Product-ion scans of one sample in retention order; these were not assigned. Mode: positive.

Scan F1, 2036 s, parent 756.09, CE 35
ProductMz | rel_int
270.1956 | 6
310.2458 | 10
349.1631 | 8
367.2069 | 31
407.2395 | 66
408.3421 | 19
446.6722 | 13
464.2971 | 31
465.4359 | 7
505.3307 | 9
524.7370 | 7
543.3581 | 10
561.3932 | 100
562.3931 | 23
573.2570 | 26
601.8795 | 7
621.4379 | 43
622.0939 | 21
623.9468 | 7
633.7410 | 29
634.4527 | 9
650.3441 | 5
652.5152 | 5
658.4385 | 67
659.4072 | 33
665.8855 | 15
670.1291 | 15
686.8632 | 6
689.6450 | 11
698.7370 | 86
708.0052 | 5
710.8820 | 5
717.0766 | 27
717.7191 | 33
746.9391 | 9
747.6179 | 6

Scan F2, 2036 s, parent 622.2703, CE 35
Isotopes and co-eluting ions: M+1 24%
ProductMz | rel_int
215.0262 | 7
237.2600 | 3
279.1234 | 5
297.1781 | 20
325.9801 | 2
377.2327 | 6
381.8686 | 3
396.1627 | 17
423.2424 | 100
424.1970 | 5
441.2952 | 4
463.1023 | 2
484.1993 | 5
490.6796 | 6
507.3147 | 13
508.0378 | 13
533.1091 | 4
541.1990 | 3
548.6950 | 5
556.9151 | 4
558.2181 | 22
560.4897 | 4
564.2692 | 11
568.6483 | 3
571.7395 | 5
572.9142 | 3
573.6308 | 4
576.0202 | 3
578.5004 | 4
585.6804 | 8
586.3118 | 44
604.1936 | 81
605.0134 | 5
607.4352 | 6
608.5491 | 4
612.7051 | 5

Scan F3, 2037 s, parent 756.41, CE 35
ProductMz | rel_int
254.1187 | 6
310.2625 | 7
349.2045 | 10
350.3632 | 6
367.2041 | 28
368.1923 | 6
407.2439 | 54
408.3763 | 13
446.3555 | 17
464.3362 | 43
465.3594 | 11
524.4950 | 10
543.5451 | 9
561.3762 | 88
562.4315 | 29
572.8930 | 14
573.5607 | 8
601.2835 | 22
602.1060 | 6
621.3936 | 28
622.0461 | 35
633.7463 | 32
634.4683 | 8
658.4244 | 62
659.4429 | 36
666.1115 | 16
670.2739 | 31
698.7336 | 100
699.7546 | 9
707.8234 | 12
711.3704 | 9
716.5812 | 7
717.2526 | 35
718.1672 | 28
737.5392 | 11
747.2508 | 25

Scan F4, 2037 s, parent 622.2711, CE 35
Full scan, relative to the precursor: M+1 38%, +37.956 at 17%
ProductMz | rel_int
215.1172 | 5
278.9572 | 3
280.0060 | 3
297.1896 | 24
308.0184 | 3
377.0839 | 3
396.2455 | 11
423.1976 | 100
439.2684 | 3
485.9460 | 5
487.3381 | 4
507.5840 | 40
508.5607 | 10
509.3030 | 5
538.8265 | 2
540.1461 | 3
541.9932 | 3
558.1710 | 11
559.6115 | 2
563.7967 | 13
564.4156 | 6
569.6917 | 3
575.9300 | 4
577.3990 | 3
578.4184 | 4
580.6520 | 4
586.2162 | 45
593.3259 | 4
595.0928 | 5
597.2677 | 12
602.9019 | 2
604.2766 | 69
606.6532 | 4
612.6882 | 11
613.4394 | 3
614.3620 | 2

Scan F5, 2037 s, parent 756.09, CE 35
ProductMz | rel_int
254.1828 | 8
270.2226 | 11
310.1098 | 15
349.2025 | 16
367.2914 | 25
368.2172 | 8
407.3372 | 63
408.3442 | 12
446.2786 | 16
464.3511 | 36
505.4359 | 5
524.3432 | 7
561.3345 | 99
562.5043 | 18
572.8969 | 14
573.4987 | 11
601.1749 | 24
601.9935 | 13
621.5626 | 40
633.5786 | 14
640.4462 | 10
650.5645 | 6
657.0484 | 7
658.4130 | 100
659.5761 | 33
666.0516 | 32
670.0695 | 21
670.6998 | 5
689.5770 | 14
698.3825 | 58
699.1796 | 44
706.9372 | 11
711.4361 | 21
717.4793 | 53
737.4608 | 16
746.7399 | 8

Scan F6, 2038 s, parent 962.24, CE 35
ProductMz | rel_int
346.2979 | 21
475.3303 | 11
526.3477 | 16
550.2944 | 19
552.4753 | 16
561.4560 | 20
589.4600 | 32
657.6243 | 13
719.3425 | 59
729.8621 | 23
762.0405 | 28
779.0601 | 25
803.7842 | 35
820.9571 | 23
841.4344 | 32
845.4372 | 35
846.1719 | 33
853.6617 | 47
869.3999 | 19
877.8182 | 46
878.9073 | 30
880.2493 | 51
880.9852 | 66
882.3437 | 15
887.0400 | 27
888.4810 | 45
890.6340 | 33
897.7297 | 45
909.6972 | 13
936.5180 | 48
938.7397 | 40
940.8222 | 27
944.0007 | 100
945.5561 | 14
947.3325 | 19
952.7111 | 30

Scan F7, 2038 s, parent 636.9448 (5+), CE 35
ProductMz | rel_int
415.9606 | 33
585.6232 | 36
586.3992 | 16
603.4457 | 47
604.5659 | 12
609.9418 | 37
611.6349 | 38
613.8397 | 36
615.2839 | 13
622.7935 | 14
624.8710 | 39
626.2117 | 20
627.3036 | 17
659.8494 | 25
671.0524 | 26
671.7221 | 31
688.4511 | 24
702.9132 | 13
713.5209 | 13
721.1045 | 16
723.9442 | 32
729.8550 | 15
737.5076 | 27
742.1341 | 30
748.9360 | 44
751.3181 | 15
762.0064 | 23
766.4196 | 19
774.8353 | 17
778.6085 | 22
779.3477 | 18
784.9178 | 100
811.9886 | 16
817.9057 | 54
1938.9562 | 65
1990.0255 | 26

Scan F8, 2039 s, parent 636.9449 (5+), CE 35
ProductMz | rel_int
421.8430 | 6
479.8575 | 6
484.6603 | 6
575.3956 | 12
585.6400 | 18
600.9684 | 6
604.6498 | 7
613.7648 | 8
624.9750 | 13
627.3373 | 16
663.0751 | 8
672.1298 | 20
748.9127 | 11
751.4553 | 8
766.6920 | 6
769.2704 | 8
773.3525 | 21
778.7131 | 11
779.5826 | 6
784.9299 | 37
812.0107 | 8
818.4842 | 8
830.4388 | 11
1865.3888 | 11
1901.9662 | 22
1930.3461 | 11
1945.8450 | 31
1946.6171 | 8
1956.0768 | 14
1959.1086 | 100
1969.3938 | 23
1972.5863 | 21
1974.2504 | 8
1988.5011 | 8
1996.1693 | 9
1997.6979 | 43

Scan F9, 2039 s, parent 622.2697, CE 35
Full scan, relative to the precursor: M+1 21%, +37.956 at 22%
ProductMz | rel_int
297.1053 | 29
308.2263 | 6
326.3911 | 4
377.2802 | 5
378.1361 | 4
396.3129 | 20
423.2314 | 100
457.1627 | 3
459.3223 | 3
507.3695 | 19
508.0948 | 34
510.1892 | 3
514.8475 | 4
515.8263 | 3
524.7780 | 3
541.5986 | 5
558.2504 | 27
564.3700 | 17
567.4772 | 5
571.9250 | 3
577.9412 | 6
578.6122 | 3
581.3210 | 4
583.6396 | 3
586.0123 | 30
587.4804 | 3
589.2054 | 6
591.5855 | 5
592.7098 | 8
600.7398 | 11
604.2884 | 50
607.2787 | 5
607.9360 | 9
609.5103 | 8
612.1455 | 3
613.0048 | 6

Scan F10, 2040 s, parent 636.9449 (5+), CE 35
ProductMz | rel_int
416.3956 | 14
586.0698 | 12
603.4005 | 35
604.1490 | 11
610.0002 | 28
611.4405 | 11
613.6655 | 13
622.7110 | 16
623.7153 | 12
624.9548 | 21
625.8436 | 13
626.7443 | 14
628.2579 | 16
671.5226 | 11
688.2551 | 23
691.2952 | 12
707.2410 | 21
711.9586 | 14
713.9151 | 20
724.5232 | 33
735.0938 | 11
748.5692 | 16
749.2319 | 25
761.8303 | 10
762.8629 | 14
784.8096 | 100
785.7669 | 17
808.6323 | 16
817.5389 | 19
818.2004 | 21
860.6602 | 11
943.4703 | 11
1917.0266 | 12
1926.2288 | 13
1987.5642 | 53
1998.1761 | 14

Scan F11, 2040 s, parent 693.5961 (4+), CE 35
ProductMz | rel_int
684.7666 | 3
792.6740 | 2
805.1290 | 4
806.8537 | 2
1924.7135 | 4
1945.7473 | 10
1966.2784 | 3
1971.8436 | 100
1979.6228 | 7
1980.4792 | 2
1991.8718 | 13

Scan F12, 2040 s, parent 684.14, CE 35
ProductMz | rel_int
417.7027 | 11
474.1149 | 10
479.8616 | 17
495.1421 | 17
511.7619 | 30
512.4005 | 13
538.5574 | 16
543.5201 | 24
544.4836 | 70
561.8270 | 10
576.5666 | 100
577.2281 | 18
592.3452 | 81
593.0079 | 13
609.0609 | 71
621.3846 | 13
631.5939 | 10
632.6023 | 19
637.6227 | 18
641.1980 | 49
641.9531 | 43
645.4855 | 17
647.6450 | 29
651.5275 | 14
653.5755 | 18
655.4903 | 40
656.1909 | 16
658.8702 | 22
661.2689 | 17
663.1934 | 22
666.4065 | 26
672.5993 | 12
673.4826 | 40
674.1430 | 26
675.1583 | 76
675.8771 | 12

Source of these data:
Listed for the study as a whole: food metagenome, blank sample
Mass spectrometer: LTQ-FT (Thermo Fisher Scientific)
This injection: food: Pork sausage Vienna; organism: food metagenome
Project: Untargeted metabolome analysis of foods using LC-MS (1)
